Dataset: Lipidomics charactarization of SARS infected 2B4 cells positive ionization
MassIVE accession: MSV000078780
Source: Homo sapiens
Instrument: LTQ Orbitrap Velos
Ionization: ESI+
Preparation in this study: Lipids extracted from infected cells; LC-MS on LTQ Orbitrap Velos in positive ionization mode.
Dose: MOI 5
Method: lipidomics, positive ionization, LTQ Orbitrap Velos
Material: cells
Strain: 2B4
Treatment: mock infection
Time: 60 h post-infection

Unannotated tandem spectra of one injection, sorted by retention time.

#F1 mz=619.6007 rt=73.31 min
135.0731 8
165.2069 7
183.1857 7
205.2415 7
211.2139 8
219.1959 7
233.2705 9
247.2290 10
261.2805 8
265.2501 7
281.2107 8
307.2380 7
319.3892 8
337.3633 13
345.3592 52
363.3585 100
373.4040 49
391.4242 80

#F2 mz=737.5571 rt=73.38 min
157.0905 11
184.1098 25
211.0311 10
263.3147 100
311.2951 11
451.5201 46
457.3544 14
473.4583 22
475.4731 56
572.4462 10
592.0585 10
601.7206 31
613.6602 34
663.6987 50
688.1023 10
719.1995 26
719.8412 37
720.6837 15

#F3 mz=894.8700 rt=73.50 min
523.6263 9
537.5956 14
549.6572 7
551.6495 34
565.6062 43
579.6314 21
593.5898 71
594.7333 6
595.6935 11
607.6928 77
613.6335 11
620.6331 25
621.7410 100
635.6808 31
649.7057 8
809.6467 21
835.6687 7
877.8710 29

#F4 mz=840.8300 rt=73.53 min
236.0463 33
553.7365 27
559.5123 14
566.6557 75
567.6385 68
581.6741 14
585.7927 15
655.7035 100
656.5682 14
739.8104 11
753.9792 13
756.7131 22
781.7034 36
782.8290 19
805.5933 23
822.1281 12
823.7369 26
840.8229 90

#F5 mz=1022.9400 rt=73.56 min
312.1164 9
313.2118 11
645.7467 8
647.7212 8
653.7148 8
673.7752 36
675.6163 11
676.8002 51
677.8403 40
691.7710 8
721.9050 9
723.7870 9
738.7565 9
739.7654 13
937.9143 13
988.0786 10
1005.2362 22
1006.0792 100

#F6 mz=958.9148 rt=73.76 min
286.9911 40
450.2869 16
601.7374 17
603.6248 28
605.7809 26
657.5884 16
659.6413 100
661.7512 16
674.0649 19
675.6226 22
687.8723 21
701.7710 17
822.7538 41
898.5284 15
901.0093 16
924.0706 21
940.6810 15
942.1467 36

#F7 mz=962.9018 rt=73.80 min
549.5270 6
551.5720 17
577.5956 76
579.5769 16
605.6265 6
633.7000 2
635.6927 5
661.7021 23
663.7031 72
664.3226 2
689.7180 100
717.7612 7
946.0445 13

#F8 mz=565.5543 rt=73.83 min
113.1554 10
127.0445 13
141.0873 13
155.1284 22
169.2035 30
183.2185 21
197.2376 15
225.2452 19
239.2657 20
253.2669 43
263.2630 13
291.2657 25
297.3333 33
309.2846 100
325.3475 19
341.3722 12
547.5552 38
548.4839 20

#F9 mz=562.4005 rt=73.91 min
219.1754 16
233.2199 11
261.3184 22
311.7232 11
336.2094 10
380.3054 12
391.9295 15
416.3246 20
434.6508 20
448.3027 15
475.1645 10
479.5512 14
492.5282 13
507.4994 12
519.1163 13
533.4059 10
544.5281 100
545.4899 24

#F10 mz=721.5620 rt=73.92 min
151.8280 4
165.8699 5
184.0732 100
185.0773 15
232.0376 4
275.8060 4
281.0933 4
306.2599 5
320.9939 5
339.7534 4
410.0424 5
442.6732 4
454.3017 4
464.9449 5
483.2394 4
613.4747 4

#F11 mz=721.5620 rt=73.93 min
183.1431 7
184.0138 100
184.9987 16
309.2113 8
367.4023 10
391.3174 14
469.3118 9
575.5600 7
595.4130 78
597.5806 20
604.5366 10
606.4456 63
623.7410 11
661.5280 47
685.7136 7
703.0296 10
703.7490 34
704.6679 36

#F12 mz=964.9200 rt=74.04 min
552.5429 7
577.5948 26
578.5903 78
579.5701 66
580.5546 22
581.6130 18
606.6746 15
607.6324 15
661.9396 9
662.6878 33
663.6821 59
664.6967 64
665.6962 80
689.7313 15
690.7234 68
691.7402 100
947.9734 27
964.9064 13

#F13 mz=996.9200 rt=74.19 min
309.2476 11
609.0335 6
628.6687 7
649.7129 33
650.7983 17
663.0701 8
667.6188 7
675.8379 7
712.1848 13
723.7707 21
741.1660 9
741.8270 7
842.7435 8
912.0488 34
962.1375 7
978.9256 14
980.1022 100
981.3327 7

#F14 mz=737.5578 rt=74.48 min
184.0939 11
219.7581 9
263.1870 100
339.4038 16
369.3524 13
375.4294 13
425.4465 18
451.5188 14
475.3823 37
520.8409 10
524.2826 10
587.5724 11
601.6791 17
608.7098 12
663.7991 18
664.6871 16
679.9438 11
719.8220 26

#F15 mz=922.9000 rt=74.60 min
537.6529 18
551.6468 50
577.7192 11
594.0871 13
595.4073 9
603.6425 6
621.7153 7
635.7054 6
639.9286 10
649.7932 100
650.6111 6
663.7031 31
667.7864 6
677.9205 8
689.5464 5
838.5407 5
904.6313 15
905.7847 5

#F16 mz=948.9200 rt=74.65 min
302.9669 17
511.3372 35
535.7843 24
603.6429 57
621.5436 30
629.7797 53
647.6977 20
649.9070 63
661.7498 33
663.7562 28
664.7377 46
675.7947 76
676.6912 23
677.8392 74
735.0270 18
913.8219 32
931.1878 63
931.7982 100

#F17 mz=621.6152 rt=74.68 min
141.1098 43
155.0928 32
169.1396 27
197.2173 79
211.1936 42
225.2800 54
239.2755 76
253.2742 25
267.2690 27
281.3061 21
297.3327 61
309.2888 89
347.4269 93
364.3932 17
365.4171 100
375.4089 21
565.3826 19
603.6461 50

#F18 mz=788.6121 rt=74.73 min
184.0533 100
185.0816 4
524.4860 3
603.6092 18
647.6827 2
729.4781 5
745.6119 2
770.4637 5
771.6926 5

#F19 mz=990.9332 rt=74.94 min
577.5765 73
579.5913 5
605.6119 72
607.6751 2
661.6985 3
663.7038 17
689.7023 63
691.7331 100
692.5873 2
717.7430 77
974.0683 13

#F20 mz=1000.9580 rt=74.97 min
611.6637 18
632.7603 21
648.8174 20
649.8293 43
650.8696 36
667.6141 17
671.7714 30
673.6475 100
675.9390 21
701.7603 37
728.0740 26
729.9797 17
744.7280 53
745.7438 21
970.7932 32
972.5488 19
982.8997 20
984.0264 98

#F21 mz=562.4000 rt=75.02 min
171.1221 8
177.1789 10
195.1879 8
199.1420 8
234.2138 12
279.2726 19
280.3426 8
300.2161 8
304.2808 8
428.3964 10
436.7345 8
444.4568 9
475.4199 9
482.5205 12
506.5573 12
527.6674 9
544.4993 100
545.4727 28

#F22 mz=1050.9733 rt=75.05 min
443.4993 6
607.6859 4
679.5530 4
684.5644 5
701.8416 4
703.7567 46
704.7222 5
735.8444 5
797.8526 5
821.7786 5
865.5856 7
882.9189 4
931.6776 4
966.8142 10
1016.0107 6
1021.0618 5
1033.3409 9
1034.1163 100

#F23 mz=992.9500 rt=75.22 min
578.5370 26
579.5856 20
580.6066 13
605.6907 23
606.6177 59
607.6276 65
608.6619 8
635.7298 8
663.7159 10
664.7352 8
689.7194 19
690.7201 79
691.7440 100
692.7278 56
693.7480 62
718.7415 22
719.7963 37
976.0541 14

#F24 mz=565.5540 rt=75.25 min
127.1174 8
137.1443 7
141.1657 11
155.1952 13
169.2145 20
183.1951 19
239.2871 20
253.2651 32
281.2761 30
291.2980 29
297.3300 29
299.3348 12
309.3036 100
310.3215 7
327.3906 11
341.3365 9
547.5528 18
548.4639 13

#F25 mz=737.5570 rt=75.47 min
185.2198 18
245.1851 15
263.2981 100
265.2889 15
275.2924 11
295.3558 10
451.0021 12
457.4526 11
475.4197 15
517.3678 17
519.3369 11
601.5685 13
607.6961 10
653.2061 11
663.6110 29
677.5405 16
719.5967 15
729.5934 18

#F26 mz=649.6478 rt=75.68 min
127.1180 12
141.0036 18
155.1345 42
183.2037 37
211.2279 38
225.1886 40
239.2424 70
253.3207 44
257.2769 20
267.3300 21
297.3166 67
325.3599 13
337.3476 53
375.4120 100
376.4591 13
593.5790 12
631.7396 41
632.7136 21

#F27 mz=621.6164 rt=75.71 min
113.1363 27
141.1630 46
169.2206 33
197.2162 44
211.2320 27
212.1831 9
253.3017 16
263.3005 12
297.3215 80
308.3149 11
309.2772 60
310.0299 10
347.3570 100
365.3849 85
375.4433 9
565.4299 24
603.6616 46
604.6416 16

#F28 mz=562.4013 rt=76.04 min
184.0518 11
223.2308 11
247.2852 16
313.2513 19
326.3826 20
341.3217 14
380.1737 14
427.3349 14
500.4775 19
501.5270 12
502.3150 22
518.4633 16
520.4866 19
526.6948 32
544.0518 43
544.7988 100
545.5948 52
554.4412 16

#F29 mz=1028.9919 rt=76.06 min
418.3929 7
495.5734 8
659.7977 12
661.8042 10
699.9145 9
721.3505 10
747.7003 11
765.9941 7
773.7761 8
909.7835 6
943.5250 10
944.3346 6
968.7681 7
970.7189 9
998.8646 7
1011.1455 12
1012.2302 26
1029.0073 100

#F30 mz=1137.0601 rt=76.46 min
833.8980 4
834.8992 22
835.9020 30
861.8942 14
862.9103 62
863.9094 100
865.0093 2

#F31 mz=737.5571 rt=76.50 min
184.1616 7
263.2472 100
285.2564 10
309.3495 6
399.1261 9
475.4780 34
591.6454 7
601.5744 22
602.5380 6
621.5746 6
652.8614 7
663.5784 13
677.5197 13
710.3971 6
718.7352 6
719.6633 43
720.8038 18
733.0959 6

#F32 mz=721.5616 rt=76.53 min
98.0006 4
137.0432 4
184.0732 100
185.0765 15
200.0866 4
241.2129 4
254.1958 4
278.2775 4
318.3711 4
342.2956 5
375.6892 4
377.1464 4
437.7089 4
446.2991 5
448.0913 5
457.1820 4
638.9087 6
711.6754 5

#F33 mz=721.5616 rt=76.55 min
184.0894 89
185.0651 30
343.0128 8
469.2180 10
479.3184 9
483.4407 8
551.4852 13
580.6426 18
594.8147 8
595.4880 98
597.5978 23
606.4967 100
615.7006 13
661.5882 30
701.5405 8
703.7922 70
704.6270 50
721.5654 66

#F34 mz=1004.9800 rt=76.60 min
463.5245 31
537.5980 34
593.6923 100
671.3653 24
675.5920 25
703.7874 38
704.8331 65
705.8799 48
706.7827 31
755.8307 26
810.7409 38
920.7910 46
943.8591 38
944.8706 42
958.8623 22
970.1557 30
977.1915 44
987.5953 92

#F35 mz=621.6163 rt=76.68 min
113.1315 15
141.0671 34
155.1652 41
169.1715 53
183.2206 52
197.2254 35
211.2309 31
239.2694 25
253.2531 11
267.2792 38
285.2693 25
325.3477 61
337.2890 97
365.4324 45
543.4777 15
565.4655 16
603.6340 100
604.6058 21

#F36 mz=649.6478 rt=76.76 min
141.1268 20
155.2046 46
169.1453 42
183.1812 46
197.2328 24
211.2558 39
239.2805 64
253.2107 47
267.2786 38
297.3293 75
339.2823 12
365.4327 10
369.2207 10
375.4482 78
393.4242 100
515.5575 11
631.6139 45
632.8720 32

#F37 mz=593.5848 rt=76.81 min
141.0597 13
155.1475 6
197.2161 6
225.2849 7
253.2491 8
286.0016 5
291.3496 6
297.3041 6
325.2860 4
327.3670 16
355.8970 7
405.0925 5
450.3882 6
453.3435 4
481.5310 4
575.5953 21
576.5562 24
585.0933 100

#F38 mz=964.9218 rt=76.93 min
579.5674 99
607.6995 2
663.7057 100
691.7394 48

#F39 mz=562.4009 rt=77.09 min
235.2119 12
255.3030 20
279.2313 20
369.1877 12
391.2083 12
400.0922 15
405.7533 15
417.9998 16
421.3816 13
463.3595 14
492.5033 13
506.3718 17
516.6937 12
527.5240 49
528.3017 12
535.4880 12
544.4198 100
545.4071 65

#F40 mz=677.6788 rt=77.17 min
169.1627 28
183.1798 27
184.1238 34
253.2666 14
309.3407 15
325.3987 15
337.3488 48
365.4239 18
393.4119 47
409.4692 18
421.6914 16
543.5331 15
592.6813 16
617.5656 33
621.6710 17
659.7858 78
660.6484 100
665.6702 18

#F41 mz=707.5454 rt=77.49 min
157.1786 2
184.0223 100
185.0952 20
267.2807 4
339.3323 2
342.7316 3
505.0568 2
580.3641 4
581.4670 7
583.5971 9
592.5653 9
597.8394 2
606.4991 3
619.5504 2
651.4914 3
689.5462 14
690.5766 3
692.2338 3

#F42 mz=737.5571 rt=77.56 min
263.2554 100
419.2090 14
426.1213 9
455.3275 13
457.3539 7
475.3836 34
477.3691 9
519.5146 8
601.3834 14
611.3156 9
613.7329 19
639.5273 9
663.6474 19
669.7179 7
677.3953 9
702.6158 8
718.8953 11
719.6890 42

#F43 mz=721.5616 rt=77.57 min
99.9664 4
123.9900 5
180.0451 5
184.0730 100
185.0775 10
216.8867 5
256.7654 5
301.8315 5
309.8333 5
316.3289 5
318.3532 5
456.8988 6
546.6264 5
568.0024 6
638.1620 5
653.7427 5

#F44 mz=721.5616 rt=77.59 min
184.1357 58
469.3309 17
492.2184 9
497.6877 6
537.3352 6
575.6982 12
590.6512 5
594.4485 5
595.5208 100
597.6964 27
606.4298 59
609.4360 8
623.7062 9
661.5204 49
685.9187 5
703.0680 9
703.7433 18
704.6778 28

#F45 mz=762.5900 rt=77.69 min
184.0054 100
185.0578 19
186.0543 8
378.4075 5
491.4733 2
523.5117 2
577.5729 31
621.6791 4
661.8473 4
703.4912 2
719.5283 3
744.7984 3
745.6233 3

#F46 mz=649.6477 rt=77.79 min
127.0983 7
141.1149 10
155.1410 19
169.1357 15
183.1692 25
197.2515 10
211.2444 15
225.2677 18
239.2468 22
253.2357 21
297.3163 12
347.3831 30
366.3611 6
375.3296 20
393.4349 20
631.6744 36
632.7150 13
649.6525 100

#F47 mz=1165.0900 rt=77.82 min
861.9102 9
862.8836 58
863.9019 100
889.9131 13
890.9204 60
891.9090 99
892.9420 3

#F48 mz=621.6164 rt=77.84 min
113.1409 23
141.1210 28
169.1982 22
183.1492 29
225.2333 19
267.2603 16
297.3632 56
309.3829 44
347.4059 35
365.3943 100
369.3723 17
486.2849 18
509.5993 18
533.4719 18
565.5670 30
577.4619 39
603.6675 89
604.7131 58

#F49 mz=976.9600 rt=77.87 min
311.1555 43
395.1946 50
400.4837 44
563.8350 66
661.6335 52
675.9783 70
677.7283 100
695.8196 44
760.7115 75
815.6420 57
822.7419 51
841.9574 90
859.6754 90
891.6474 56
892.7445 70
918.9585 54
942.2920 64
960.2365 70

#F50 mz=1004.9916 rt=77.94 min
219.1548 36
400.1154 26
401.1864 30
491.5624 49
553.4958 44
577.7068 73
621.2551 41
675.4844 38
677.5300 32
705.7896 90
733.7190 26
881.6058 100
892.9464 34
920.2382 45
958.7381 80
963.3763 62
970.2933 31
987.7349 38

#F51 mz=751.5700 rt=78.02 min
277.3260 16
361.3129 13
362.2875 14
364.2732 73
365.3680 95
387.2834 40
388.3244 43
390.2847 50
391.2979 57
392.4363 18
393.2906 26
405.3271 22
494.4572 16
610.7266 30
627.6996 42
663.5277 31
733.4954 100
734.5460 28

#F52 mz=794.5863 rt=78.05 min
184.0012 33
457.3218 7
459.3682 11
495.5491 12
509.5455 8
521.5942 24
522.5355 5
523.5386 100
535.5778 11
537.3873 11
538.4240 5
549.5823 22
551.6477 10
563.5955 4
577.6788 6
653.5266 56
735.6843 30
777.6317 20

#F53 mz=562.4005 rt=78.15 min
256.1715 17
279.2051 17
309.2578 17
310.1543 17
337.2826 14
364.8567 13
367.8786 13
381.0335 20
399.7737 27
436.6996 37
445.4838 17
457.7719 17
477.1267 24
502.9447 13
522.3320 15
527.5093 16
544.5359 100
545.6234 78

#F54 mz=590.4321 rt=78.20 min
255.2837 3
307.2694 4
310.3189 3
325.2567 3
335.0929 3
341.4085 3
373.3315 4
427.3696 6
438.1419 3
463.5547 3
530.4424 6
531.3094 3
547.8585 3
554.6096 3
555.5709 4
560.6674 3
572.5889 18
573.4536 100

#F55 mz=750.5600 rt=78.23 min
283.3268 5
359.2201 9
361.3475 19
364.2715 100
365.2922 15
387.3494 46
390.4042 64
392.3633 16
438.4055 4
479.2647 4
507.5872 11
609.6094 15
614.2691 3
626.6339 13
690.5071 8
707.6682 9
732.7015 38
733.6745 9

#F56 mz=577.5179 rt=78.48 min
123.1181 6
135.0834 10
137.1078 9
149.1366 10
163.1930 6
165.1411 8
221.1934 8
237.2191 8
239.2307 64
247.2156 31
265.2216 100
313.2679 8
321.3395 38
323.1789 5
341.3295 14
503.6026 18
559.4905 7
569.0919 5

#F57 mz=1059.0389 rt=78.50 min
357.1078 24
596.2026 33
617.5928 26
651.5952 35
664.5330 29
729.5288 24
760.0352 66
767.9386 24
777.7081 23
796.7180 36
860.2112 26
917.8481 48
928.1229 26
974.5825 26
1023.8752 34
1040.5281 53
1041.7861 100
1044.1421 35

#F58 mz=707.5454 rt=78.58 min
184.0045 100
185.0269 12
266.3296 5
408.2679 5
486.1212 5
561.6649 4
580.4866 4
581.4257 16
587.5748 4
592.5302 4
607.0386 6
625.6688 5
647.8341 6
661.6097 5
663.9628 6
671.6198 6
689.6140 26
690.5077 12

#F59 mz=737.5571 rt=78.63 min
184.0546 9
186.0793 6
263.2478 100
273.2606 6
301.3633 6
319.3860 6
475.4957 17
482.5150 6
519.4313 7
520.7817 10
529.3909 5
591.8868 11
601.5807 18
613.6353 12
625.6331 9
719.6866 15
720.6893 12
725.9972 7

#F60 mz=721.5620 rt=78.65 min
184.0247 65
185.1093 8
311.2755 8
362.4172 9
526.4119 7
538.6327 6
575.3835 6
581.6613 7
595.4666 90
596.4589 8
597.5092 15
606.4370 100
615.4877 11
656.6607 7
661.5196 31
662.1229 7
703.5685 12
704.6464 23
